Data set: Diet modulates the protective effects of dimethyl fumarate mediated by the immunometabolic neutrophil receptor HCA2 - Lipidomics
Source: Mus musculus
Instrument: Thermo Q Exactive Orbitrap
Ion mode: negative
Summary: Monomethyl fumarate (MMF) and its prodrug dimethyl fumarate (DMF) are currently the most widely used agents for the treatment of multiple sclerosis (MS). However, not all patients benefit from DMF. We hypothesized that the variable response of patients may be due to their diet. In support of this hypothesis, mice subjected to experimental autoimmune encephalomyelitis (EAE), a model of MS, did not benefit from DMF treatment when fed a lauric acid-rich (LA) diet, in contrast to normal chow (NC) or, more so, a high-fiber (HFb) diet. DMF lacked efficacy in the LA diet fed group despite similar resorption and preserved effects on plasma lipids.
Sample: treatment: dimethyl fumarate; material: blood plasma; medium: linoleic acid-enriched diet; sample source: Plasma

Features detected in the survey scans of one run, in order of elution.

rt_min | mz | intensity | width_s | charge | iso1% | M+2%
5.97 | 564.404 | 6.4e5 | 12 | - | - | -
5.97 | 720.484 | 3.8e5 | 15 | 1 | 43 | -
5.97 | 619.423 | 1.5e5 | 11 | 1 | 39 | -
5.97 | 660.463 | 1.4e5 | 14 | 1 | 38 | -
5.97 | 593.407 | 1.4e5 | 8 | - | - | -
5.97 | 692.414 | 8.7e4 | 13 | - | - | -
5.97 | 866.509 | 5.4e4 | 8 | - | - | -
5.97 | 860.568 | 4.4e4 | 14 | - | - | -
5.97 | 828.389 | 4.3e4 | 13 | - | - | -
6.01 | 770.499 | 3.3e5 | 13 | 1 | 40 | 9
6.01 | 1053.670 | 8.1e4 | 8 | 1 | 48 | -
6.01 | 1099.677 | 6.3e4 | 8 | 1 | 56 | -
6.01 | 459.327 | 6.0e4 | 13 | - | - | -
6.01 | 767.515 | 3.9e4 | 9 | - | - | -
6.05 | 1259.713 | 1.4e5 | 10 | - | - | -
6.05 | 688.503 | 1.2e5 | 7 | 1 | 30 | -
6.05 | 665.441 | 5.2e4 | 13 | 1 | 41 | -
6.05 | 1213.707 | 4.7e4 | 7 | - | - | -
6.05 | 1436.755 | 3.8e4 | 12 | - | - | -
6.08 | 602.447 | 8.9e5 | 11 | 1 | 41 | -
6.08 | 1368.766 | 2.7e5 | 12 | 1 | 64 | 29
6.08 | 642.497 | 1.1e5 | 9 | 1 | 37 | -
6.08 | 594.394 | 9.2e4 | 15 | 1 | 34 | -
6.08 | 912.594 | 4.6e4 | 8 | - | - | -
6.08 | 866.594 | 4.4e4 | 6 | - | - | -
6.11 | 536.388 | 5.9e5 | 14 | 1 | 34 | 6
6.11 | 490.358 | 2.0e5 | 9 | 1 | 28 | -
6.11 | 806.563 | 8.4e4 | 10 | 1 | 63 | -
6.13 | 604.377 | 1.2e5 | 12 | - | - | -
6.13 | 640.369 | 7.7e4 | 10 | 1 | 52 | -
6.13 | 628.424 | 6.9e4 | 8 | 1 | 34 | -
6.13 | 866.555 | 6.2e4 | 17 | 1 | 53 | -
6.13 | 778.532 | 6.0e4 | 12 | 1 | 71 | -
6.13 | 573.439 | 5.4e4 | 10 | - | - | -
6.13 | 672.364 | 3.7e4 | 12 | - | - | -
6.16 | 590.447 | 5.8e5 | 10 | 1 | 38 | 6
6.16 | 842.557 | 2.0e5 | 14 | 1 | 49 | -
6.16 | 691.458 | 1.5e5 | 10 | 1 | 35 | -
6.16 | 588.899 | 9.0e4 | 57 | - | - | -
6.16 | 553.448 | 4.8e4 | 12 | - | - | -
6.16 | 658.435 | 4.2e4 | 9 | - | - | -
6.19 | 693.520 | 3.1e5 | 12 | 1 | 39 | 8
6.19 | 633.499 | 2.1e5 | 12 | 1 | 49 | -
6.19 | 882.475 | 7.9e4 | 13 | 1 | 51 | -
6.19 | 1018.449 | 4.9e4 | 16 | 1 | 47 | -
6.19 | 806.500 | 3.7e4 | 13 | - | - | -
6.19 | 1472.810 | 3.7e4 | 11 | 1 | 75 | -
6.21 | 780.547 | 5.8e5 | 10 | 1 | 52 | 15
6.21 | 686.478 | 3.2e5 | 13 | 1 | 37 | 10
6.21 | 1550.845 | 1.1e5 | 11 | 1 | 79 | 42
6.21 | 814.487 | 1.0e5 | 13 | 1 | 37 | -
6.21 | 853.490 | 6.9e4 | 9 | - | - | -
6.21 | 848.535 | 6.4e4 | 10 | 1 | 60 | -
6.21 | 761.508 | 3.8e4 | 12 | - | - | -
6.25 | 841.501 | 1.3e5 | 16 | 1 | 48 | 13
6.25 | 950.463 | 7.0e4 | 12 | 1 | 41 | -
6.25 | 660.507 | 3.8e4 | 7 | - | - | -
6.28 | 705.520 | 8.2e5 | 9 | 1 | 40 | 10
6.28 | 645.499 | 4.5e5 | 11 | 1 | 38 | 8
6.28 | 753.457 | 4.0e5 | 9 | 1 | 36 | 11
6.28 | 737.549 | 1.7e5 | 11 | 1 | 40 | -
6.28 | 773.507 | 1.3e5 | 9 | 1 | 41 | -
6.28 | 818.558 | 9.1e4 | 13 | 1 | 46 | -
6.28 | 899.507 | 7.6e4 | 16 | 1 | 50 | -
6.28 | 677.525 | 7.4e4 | 11 | 1 | 41 | -
6.28 | 909.484 | 6.4e4 | 11 | 1 | 51 | -
6.28 | 1004.189 | 5.1e4 | 7 | 1 | 61 | 66
6.28 | 977.471 | 4.5e4 | 11 | 1 | 50 | -
6.28 | 821.445 | 4.1e4 | 11 | - | - | -
6.30 | 1339.706 | 1.2e5 | 11 | 1 | 69 | 34
6.30 | 1243.719 | 8.7e4 | 11 | 1 | 78 | -
6.30 | 672.451 | 7.1e4 | 11 | 1 | 33 | -
6.30 | 896.597 | 7.0e4 | 9 | 1 | 44 | -
6.30 | 1737.932 | 6.3e4 | 9 | 1 | 67 | 67
6.30 | 949.522 | 5.8e4 | 14 | 1 | 48 | -
6.30 | 820.572 | 5.0e4 | 12 | - | - | -
6.30 | 1045.459 | 3.9e4 | 10 | - | - | -
6.30 | 1496.886 | 3.9e4 | 11 | 1 | 96 | -
6.34 | 586.452 | 3.5e5 | 16 | 1 | 35 | 9
6.34 | 868.463 | 7.2e4 | 9 | 2 | 66 | -
6.34 | 891.466 | 6.3e4 | 9 | 2 | 71 | -
6.34 | 743.537 | 5.6e4 | 18 | 1 | 32 | -
6.34 | 850.592 | 5.4e4 | 11 | - | - | -
6.34 | 869.576 | 4.2e4 | 14 | - | - | -
6.34 | 1407.697 | 3.8e4 | 10 | - | - | -
6.36 | 818.524 | 3.0e5 | 9 | 1 | 42 | -
6.36 | 607.422 | 9.2e4 | 9 | 1 | 35 | -
6.36 | 954.499 | 7.5e4 | 9 | 1 | 61 | -
6.36 | 847.461 | 5.5e4 | 9 | - | - | -
6.36 | 1022.488 | 5.2e4 | 9 | - | - | -
6.36 | 1502.818 | 5.0e4 | 10 | 1 | 95 | -
6.36 | 648.488 | 4.3e4 | 12 | - | - | -
6.40 | 779.473 | 4.0e5 | 15 | 1 | 44 | 14
6.40 | 740.510 | 2.8e5 | 9 | 1 | 44 | 42
6.40 | 479.411 | 1.4e5 | 56 | - | - | -
6.40 | 767.528 | 1.2e5 | 13 | 1 | 55 | -
6.40 | 886.512 | 1.2e5 | 9 | 1 | 43 | -
6.40 | 794.565 | 1.0e5 | 9 | 1 | 45 | -
6.40 | 1670.823 | 7.9e4 | 12 | 1 | 63 | -
6.40 | 764.551 | 6.4e4 | 12 | 1 | 51 | -
6.40 | 717.473 | 6.3e4 | 7 | - | - | -
6.40 | 656.886 | 5.6e4 | 42 | - | - | -
6.40 | 758.451 | 5.5e4 | 9 | - | - | -
6.40 | 901.547 | 4.4e4 | 17 | - | - | -
6.43 | 1534.849 | 7.0e5 | 11 | 1 | 80 | 34
6.43 | 1119.715 | 2.3e5 | 10 | 1 | 92 | 39
6.43 | 817.504 | 1.5e5 | 15 | - | - | -
6.43 | 619.422 | 1.3e5 | 12 | 1 | 37 | -
6.43 | 1602.837 | 1.2e5 | 11 | 1 | 76 | 36
6.43 | 637.434 | 9.3e4 | 10 | - | - | -
6.43 | 911.463 | 8.7e4 | 12 | 2 | 116 | -
6.43 | 658.446 | 5.6e4 | 10 | - | - | -
6.43 | 708.484 | 3.9e4 | 15 | - | - | -
6.45 | 1356.765 | 5.6e5 | 12 | 1 | 70 | 33
6.45 | 623.451 | 1.5e5 | 15 | 1 | 43 | -
6.45 | 903.465 | 1.3e5 | 10 | 2 | 77 | -
6.45 | 482.430 | 1.0e5 | 12 | - | - | -
6.45 | 753.538 | 9.7e4 | 15 | 1 | 37 | -
6.45 | 1424.753 | 8.0e4 | 10 | 1 | 76 | -
6.45 | 871.505 | 6.0e4 | 11 | 1 | 49 | 94
6.45 | 1492.740 | 5.8e4 | 7 | - | - | -
6.45 | 691.439 | 5.2e4 | 20 | 1 | 69 | -
6.45 | 759.426 | 4.6e4 | 23 | - | - | -
6.45 | 763.563 | 3.9e4 | 10 | - | - | -
6.50 | 616.462 | 9.6e5 | 18 | 1 | 35 | 6
6.50 | 735.531 | 5.9e5 | 11 | 1 | 43 | -
6.50 | 675.509 | 2.4e5 | 11 | 1 | 49 | -
6.50 | 796.515 | 1.8e5 | 15 | 1 | 36 | -
6.50 | 782.500 | 1.7e5 | 11 | 1 | 32 | -
6.50 | 520.911 | 9.1e4 | 62 | - | - | -
6.50 | 803.518 | 8.9e4 | 11 | 1 | 53 | -
6.50 | 463.416 | 6.6e4 | 27 | - | - | -
6.50 | 965.463 | 6.2e4 | 8 | - | - | -
6.50 | 835.559 | 6.1e4 | 13 | 1 | 45 | -
6.50 | 847.591 | 4.3e4 | 11 | - | - | -
6.50 | 609.384 | 3.7e4 | 17 | - | - | -
6.52 | 854.499 | 4.2e5 | 10 | - | - | -
6.52 | 1388.791 | 3.2e5 | 10 | 1 | 66 | 33
6.52 | 925.522 | 2.0e5 | 15 | 1 | 60 | 29
6.52 | 710.427 | 1.6e5 | 9 | 1 | 44 | -
6.52 | 1323.710 | 1.5e5 | 11 | 1 | 81 | -
6.52 | 897.476 | 1.1e5 | 9 | 1 | 53 | -
6.52 | 876.481 | 8.4e4 | 10 | 1 | 43 | -
6.52 | 1035.659 | 8.2e4 | 7 | 1 | 64 | -
6.52 | 731.536 | 7.2e4 | 16 | 1 | 54 | -
6.52 | 1033.452 | 6.9e4 | 8 | - | - | -
6.52 | 947.505 | 5.8e4 | 13 | - | - | -
6.52 | 738.510 | 4.9e4 | 13 | - | - | -
6.52 | 1456.779 | 4.7e4 | 9 | - | - | -
6.52 | 1269.736 | 4.4e4 | 13 | 1 | 82 | -
6.52 | 1012.457 | 4.4e4 | 7 | - | - | -
6.52 | 774.419 | 4.2e4 | 13 | - | - | -
6.52 | 724.874 | 4.0e4 | 44 | - | - | -
6.52 | 564.937 | 3.8e4 | 52 | - | - | -
6.52 | 827.414 | 3.7e4 | 22 | - | - | -
6.56 | 642.439 | 3.5e5 | 12 | 1 | 32 | 8
6.56 | 577.452 | 1.9e5 | 9 | 1 | 26 | -
6.56 | 846.402 | 1.5e5 | 10 | - | - | -
6.56 | 778.414 | 1.4e5 | 9 | 1 | 43 | -
6.56 | 659.430 | 1.3e5 | 9 | 1 | 51 | -
6.56 | 766.525 | 1.0e5 | 25 | - | - | -
6.56 | 674.377 | 9.5e4 | 9 | - | - | -
6.56 | 914.389 | 7.8e4 | 9 | 1 | 47 | -
6.56 | 1081.666 | 7.0e4 | 10 | 1 | 83 | -
6.56 | 631.482 | 6.9e4 | 10 | - | - | -
6.56 | 891.682 | 6.4e4 | 10 | - | - | -
6.56 | 982.377 | 6.1e4 | 9 | 1 | 57 | -
6.56 | 749.546 | 4.4e4 | 9 | - | - | -
6.56 | 1050.365 | 3.9e4 | 19 | - | - | -
6.59 | 857.518 | 1.6e5 | 17 | 1 | 49 | 22
6.59 | 646.303 | 9.8e4 | 9 | 1 | 40 | -
6.59 | 747.236 | 9.5e4 | 7 | - | - | -
6.59 | 626.246 | 6.0e4 | 9 | - | - | -
6.61 | 636.274 | 1.4e5 | 9 | 1 | 29 | 23
6.61 | 872.547 | 1.1e5 | 19 | 1 | 54 | 25
6.61 | 612.468 | 8.2e4 | 9 | 1 | 39 | -
6.61 | 630.478 | 7.3e4 | 15 | - | - | -
6.61 | 665.441 | 7.2e4 | 10 | 1 | 36 | -
6.61 | 736.521 | 6.7e4 | 7 | - | - | -
6.61 | 518.370 | 5.4e4 | 10 | - | - | -
6.61 | 636.463 | 5.1e4 | 16 | 1 | 48 | -
6.61 | 628.243 | 4.0e4 | 9 | - | - | -
6.65 | 688.538 | 4.9e5 | 10 | 1 | 38 | 9
6.65 | 805.489 | 4.5e5 | 12 | 1 | 44 | 12
6.65 | 724.515 | 1.1e5 | 9 | 1 | 49 | 36
6.65 | 793.504 | 1.0e5 | 10 | 1 | 34 | 24
6.65 | 873.477 | 6.6e4 | 7 | 1 | 48 | -
6.65 | 778.570 | 4.2e4 | 10 | - | - | -
6.65 | 602.915 | 3.8e4 | 52 | - | - | -
6.67 | 734.544 | 3.4e5 | 10 | 1 | 41 | 9
6.67 | 701.525 | 1.6e5 | 12 | 1 | 54 | -
6.67 | 638.441 | 1.5e5 | 14 | 1 | 36 | 17
6.67 | 474.363 | 1.5e5 | 10 | 1 | 31 | -
6.67 | 578.420 | 1.2e5 | 14 | 1 | 37 | -
6.67 | 867.520 | 1.1e5 | 10 | 1 | 45 | -
6.67 | 905.520 | 8.6e4 | 10 | 1 | 63 | -
6.67 | 778.531 | 7.7e4 | 9 | 1 | 75 | -
6.67 | 802.531 | 6.4e4 | 7 | - | - | -
6.67 | 965.509 | 4.2e4 | 10 | - | - | -
6.70 | 761.546 | 4.3e5 | 12 | 1 | 48 | 14
6.70 | 520.378 | 7.3e4 | 10 | 1 | 26 | -
6.70 | 897.521 | 6.6e4 | 10 | 1 | 37 | -
6.70 | 829.534 | 6.2e4 | 12 | 1 | 64 | -
6.70 | 1470.812 | 6.2e4 | 23 | 1 | 65 | -
6.70 | 472.834 | 5.0e4 | 22 | - | - | -
6.70 | 846.530 | 4.8e4 | 32 | - | - | -
6.70 | 1110.672 | 3.7e4 | 11 | 1 | 84 | -
6.73 | 883.536 | 2.1e5 | 15 | 1 | 52 | 11
6.73 | 1532.833 | 1.4e5 | 10 | 1 | 79 | -
6.73 | 686.466 | 9.9e4 | 11 | - | - | -
6.73 | 890.428 | 4.4e4 | 7 | - | - | -
6.73 | 822.442 | 4.1e4 | 10 | - | - | -
6.73 | 632.925 | 3.8e4 | 17 | - | - | -
6.73 | 706.430 | 3.8e4 | 25 | - | - | -
6.76 | 1305.754 | 5.1e5 | 10 | 1 | 70 | 31
6.76 | 1259.747 | 2.0e5 | 8 | 1 | 62 | -
6.76 | 601.471 | 1.3e5 | 10 | 1 | 20 | -
6.76 | 1373.741 | 1.3e5 | 10 | 1 | 71 | 25
6.76 | 1441.728 | 6.7e4 | 7 | 1 | 83 | -
6.76 | 610.446 | 5.9e4 | 13 | - | - | -
6.76 | 990.550 | 5.7e4 | 11 | 1 | 55 | -
6.76 | 550.425 | 5.3e4 | 16 | 1 | 42 | -
6.76 | 1444.798 | 5.0e4 | 7 | 1 | 83 | -
6.76 | 691.457 | 4.9e4 | 8 | - | - | -
6.81 | 922.562 | 4.0e5 | 13 | 1 | 59 | 19
6.81 | 503.409 | 1.7e5 | 62 | 1 | 36 | -
6.81 | 852.481 | 1.6e5 | 9 | 1 | 54 | -
6.81 | 920.469 | 1.1e5 | 6 | 1 | 77 | -
6.81 | 1321.695 | 9.7e4 | 9 | 1 | 79 | -
6.81 | 988.456 | 8.1e4 | 6 | 1 | 63 | -
6.81 | 901.547 | 8.0e4 | 11 | 1 | 54 | -
6.81 | 665.428 | 6.2e4 | 6 | - | - | -
6.81 | 1058.536 | 4.1e4 | 8 | - | - | -
6.84 | 830.499 | 8.7e5 | 12 | 1 | 65 | -
6.84 | 730.510 | 3.7e5 | 10 | 1 | 47 | -
6.84 | 687.470 | 2.0e5 | 12 | 1 | 38 | -
6.84 | 712.493 | 5.5e4 | 22 | - | - | -
6.84 | 755.458 | 4.7e4 | 6 | - | - | -
6.87 | 621.438 | 6.8e5 | 13 | 1 | 35 | -
6.87 | 355.322 | 4.3e4 | 14 | - | - | -
6.87 | 1184.693 | 4.2e4 | 9 | - | - | -
6.91 | 616.462 | 7.1e5 | 13 | - | - | -
6.91 | 991.484 | 5.2e5 | 14 | 1 | 56 | -
6.91 | 1059.472 | 3.5e5 | 11 | 1 | 38 | -
6.91 | 772.514 | 3.3e5 | 20 | 1 | 49 | -
6.91 | 1127.457 | 2.4e5 | 11 | - | - | -
6.91 | 733.554 | 1.9e5 | 11 | - | - | -
6.91 | 790.566 | 1.8e5 | 15 | 1 | 57 | -
6.91 | 780.546 | 1.8e5 | 9 | 1 | 48 | -
6.91 | 1001.441 | 1.6e5 | 11 | - | - | -
6.91 | 887.448 | 1.5e5 | 18 | 1 | 64 | -
6.91 | 1069.428 | 1.4e5 | 14 | - | - | -
6.91 | 1018.533 | 1.3e5 | 11 | - | - | -
6.91 | 1195.446 | 1.2e5 | 7 | - | - | -
6.91 | 522.393 | 7.7e4 | 13 | - | - | -
6.91 | 882.456 | 7.5e4 | 7 | - | - | -
6.96 | 686.521 | 9.6e5 | 12 | 1 | 43 | -
6.96 | 923.497 | 8.3e5 | 14 | 1 | 48 | -
6.96 | 762.507 | 5.5e5 | 13 | 1 | 39 | -
6.96 | 732.526 | 4.4e5 | 11 | - | - | -
6.96 | 890.517 | 4.4e5 | 12 | 1 | 38 | -
6.96 | 446.376 | 4.1e5 | 12 | - | - | -
6.96 | 1462.056 | 3.8e5 | 12 | - | - | -
6.96 | 958.505 | 2.4e5 | 13 | - | - | -
6.96 | 865.467 | 2.4e5 | 14 | 1 | 41 | -
6.96 | 709.506 | 2.1e5 | 9 | - | - | -
6.96 | 933.457 | 2.1e5 | 19 | - | - | -
6.96 | 763.562 | 2.0e5 | 25 | - | - | -
6.96 | 819.460 | 1.8e5 | 12 | - | - | -
6.96 | 843.519 | 1.7e5 | 14 | 1 | 75 | -
6.96 | 660.463 | 1.7e5 | 15 | - | - | -
6.96 | 1026.491 | 1.4e5 | 9 | - | - | -
6.96 | 845.478 | 1.2e5 | 28 | - | - | -
6.96 | 586.451 | 1.1e5 | 19 | - | - | -
6.96 | 981.453 | 1.1e5 | 25 | - | - | -
6.96 | 937.512 | 1.1e5 | 9 | - | - | -
6.96 | 940.483 | 9.7e4 | 13 | - | - | -
6.96 | 818.501 | 9.5e4 | 25 | - | - | -
7.02 | 1516.836 | 9.9e5 | 14 | 1 | 85 | 43
7.02 | 900.525 | 5.7e5 | 16 | - | - | -
7.02 | 968.513 | 3.9e5 | 11 | - | - | -
7.02 | 1289.757 | 2.5e5 | 11 | - | - | -
7.02 | 806.496 | 2.2e5 | 14 | - | - | -
7.02 | 816.540 | 2.0e5 | 19 | - | - | -
7.02 | 568.495 | 1.8e5 | 11 | - | - | -
7.02 | 866.555 | 1.3e5 | 24 | - | - | -
7.02 | 336.858 | 7.7e4 | 53 | - | - | -
7.02 | 300.005 | 6.8e4 | 36 | - | - | -
7.06 | 915.599 | 7.8e5 | 14 | 1 | 53 | -
7.06 | 1191.769 | 4.4e5 | 19 | - | - | -
7.06 | 1254.765 | 3.8e5 | 7 | - | - | -
7.06 | 969.609 | 3.6e5 | 10 | - | - | -
7.06 | 926.460 | 2.4e5 | 20 | - | - | -
7.06 | 1004.403 | 1.4e5 | 10 | - | - | -
7.06 | 892.572 | 7.9e4 | 28 | - | - | -
7.06 | 1062.434 | 7.9e4 | 14 | - | - | -
7.09 | 790.485 | 7.6e5 | 16 | 1 | 44 | -
7.09 | 1506.753 | 6.8e5 | 10 | 1 | 64 | -
7.09 | 481.426 | 6.2e5 | 34 | 1 | 37 | -
7.09 | 916.533 | 4.7e5 | 19 | 1 | 42 | -
7.09 | 966.547 | 4.7e5 | 13 | 1 | 57 | -
7.09 | 858.472 | 4.4e5 | 16 | 1 | 39 | -
7.09 | 838.540 | 3.3e5 | 13 | 1 | 49 | -
7.09 | 984.520 | 3.1e5 | 16 | 1 | 37 | -
7.09 | 718.547 | 2.7e5 | 10 | - | - | -
7.09 | 1034.535 | 2.5e5 | 10 | 1 | 41 | -
7.09 | 1305.697 | 2.3e5 | 13 | - | - | -
7.09 | 994.445 | 2.0e5 | 10 | - | - | -
7.09 | 736.519 | 1.9e5 | 22 | 1 | 46 | -
7.09 | 924.476 | 1.8e5 | 22 | 1 | 59 | -
7.09 | 1189.753 | 1.4e5 | 33 | 1 | 93 | -
7.09 | 872.498 | 9.2e4 | 22 | - | - | -
7.14 | 749.545 | 9.8e5 | 10 | 1 | 51 | -
7.14 | 600.467 | 4.4e5 | 20 | - | - | -
7.14 | 689.524 | 3.7e5 | 10 | 1 | 47 | -
7.14 | 1424.050 | 2.1e5 | 12 | - | - | -
7.14 | 817.535 | 1.3e5 | 9 | - | - | -
7.14 | 325.184 | 1.1e5 | 42 | - | - | -
7.14 | 505.426 | 7.3e4 | 25 | - | - | -
7.19 | 949.512 | 5.5e5 | 15 | - | - | -
7.19 | 816.501 | 5.5e5 | 18 | 1 | 29 | -
7.19 | 1017.500 | 2.8e5 | 15 | - | - | -
7.19 | 759.567 | 2.0e5 | 12 | - | - | -
7.19 | 1085.486 | 1.9e5 | 12 | - | - | -
7.19 | 952.475 | 1.9e5 | 15 | - | - | -
7.19 | 959.469 | 1.7e5 | 12 | - | - | -
7.19 | 792.540 | 1.6e5 | 25 | 1 | 44 | -
7.19 | 789.576 | 1.4e5 | 12 | - | - | -
7.19 | 712.537 | 1.3e5 | 12 | - | - | -
7.19 | 1027.456 | 1.1e5 | 12 | - | - | -
7.19 | 686.477 | 1.1e5 | 12 | - | - | -
7.19 | 758.538 | 7.7e4 | 22 | - | - | -
7.23 | 1167.700 | 8.6e5 | 12 | 1 | 68 | 27
7.23 | 794.498 | 3.6e5 | 19 | 1 | 41 | -
7.23 | 884.489 | 2.3e5 | 18 | - | - | -
7.23 | 1500.083 | 1.9e5 | 12 | - | - | -
7.23 | 1235.686 | 1.4e5 | 9 | - | - | -
7.23 | 678.472 | 1.1e5 | 12 | - | - | -
7.23 | 1052.506 | 9.5e4 | 15 | - | - | -
7.23 | 713.497 | 9.0e4 | 12 | - | - | -
7.23 | 339.200 | 7.7e4 | 26 | - | - | -
7.29 | 1151.705 | 8.0e5 | 9 | 1 | 51 | 22
7.29 | 934.505 | 7.3e5 | 14 | 1 | 50 | -
7.29 | 645.510 | 6.5e5 | 12 | 1 | 42 | -
7.29 | 1474.826 | 6.0e5 | 12 | 1 | 80 | -
7.29 | 1070.479 | 2.9e5 | 11 | - | - | -
7.29 | 812.545 | 1.9e5 | 11 | - | - | -
7.29 | 1138.466 | 1.8e5 | 11 | - | - | -
7.29 | 1012.446 | 1.5e5 | 11 | 1 | 53 | -
7.29 | 944.458 | 1.5e5 | 14 | - | - | -
7.29 | 1080.433 | 1.4e5 | 11 | 1 | 45 | -
7.29 | 1756.019 | 6.7e4 | 11 | - | - | -
7.29 | 394.890 | 5.6e4 | 14 | - | - | -
7.34 | 630.477 | 5.3e5 | 14 | 1 | 43 | -
7.34 | 1396.794 | 4.6e5 | 17 | 1 | 74 | 32
7.34 | 1002.491 | 3.9e5 | 11 | 1 | 59 | -
7.34 | 1127.706 | 3.4e5 | 11 | 1 | 83 | -
7.34 | 1081.700 | 3.3e5 | 11 | 1 | 74 | -
7.34 | 1287.742 | 2.6e5 | 14 | 1 | 94 | -
7.34 | 819.517 | 2.0e5 | 24 | - | - | -
7.34 | 1552.057 | 1.5e5 | 12 | - | - | -
7.34 | 1620.044 | 1.1e5 | 12 | 1 | 106 | -
7.34 | 873.670 | 9.5e4 | 19 | - | - | -
7.38 | 760.492 | 3.5e5 | 11 | 1 | 55 | -
7.38 | 634.446 | 2.0e5 | 11 | - | - | -
7.38 | 719.487 | 1.2e5 | 20 | - | - | -
7.38 | 621.437 | 1.1e5 | 11 | - | - | -
7.38 | 1003.652 | 1.1e5 | 14 | - | - | -
7.41 | 592.435 | 9.9e5 | 14 | 1 | 37 | 10
7.41 | 814.541 | 8.7e5 | 29 | 1 | 47 | -
7.41 | 481.426 | 6.7e5 | 20 | 1 | 30 | -
7.41 | 818.556 | 5.2e5 | 23 | 1 | 54 | 20
7.41 | 1010.536 | 4.9e5 | 14 | 1 | 66 | 22
7.41 | 771.566 | 3.0e5 | 19 | 1 | 64 | -
7.41 | 1078.523 | 2.9e5 | 14 | 1 | 50 | -
7.41 | 1146.510 | 1.8e5 | 11 | 1 | 44 | -
7.41 | 1654.110 | 1.6e5 | 8 | 1 | 98 | -
7.41 | 1578.073 | 1.6e5 | 14 | 1 | 75 | -
7.41 | 888.576 | 1.3e5 | 14 | 1 | 88 | -
7.41 | 1088.478 | 1.3e5 | 11 | - | - | -
7.41 | 1020.491 | 1.3e5 | 14 | 1 | 75 | -
7.41 | 1164.481 | 1.2e5 | 11 | - | - | -
7.41 | 1628.092 | 1.2e5 | 20 | - | - | -
7.41 | 1646.062 | 1.1e5 | 17 | 1 | 107 | -
7.41 | 656.454 | 1.1e5 | 11 | - | - | -
7.41 | 1715.050 | 9.8e4 | 11 | - | - | -
7.41 | 864.532 | 9.8e4 | 11 | - | - | -
7.41 | 1790.082 | 9.2e4 | 17 | - | - | -
7.41 | 720.444 | 9.1e4 | 11 | 1 | 43 | -
7.41 | 906.548 | 7.3e4 | 11 | - | - | -
7.47 | 960.520 | 6.0e5 | 17 | 1 | 55 | -
7.47 | 1604.090 | 3.5e5 | 14 | 1 | 100 | -
7.47 | 1028.508 | 3.1e5 | 20 | 1 | 63 | -
7.47 | 660.462 | 2.5e5 | 11 | - | - | -
7.47 | 1096.495 | 1.9e5 | 14 | 1 | 57 | -
7.47 | 1038.462 | 1.8e5 | 14 | - | - | -
7.47 | 970.475 | 1.7e5 | 14 | 1 | 62 | 41
7.47 | 868.570 | 1.7e5 | 30 | 1 | 58 | -
7.47 | 1740.065 | 1.6e5 | 12 | 1 | 109 | -
7.47 | 927.537 | 1.6e5 | 17 | 1 | 42 | -
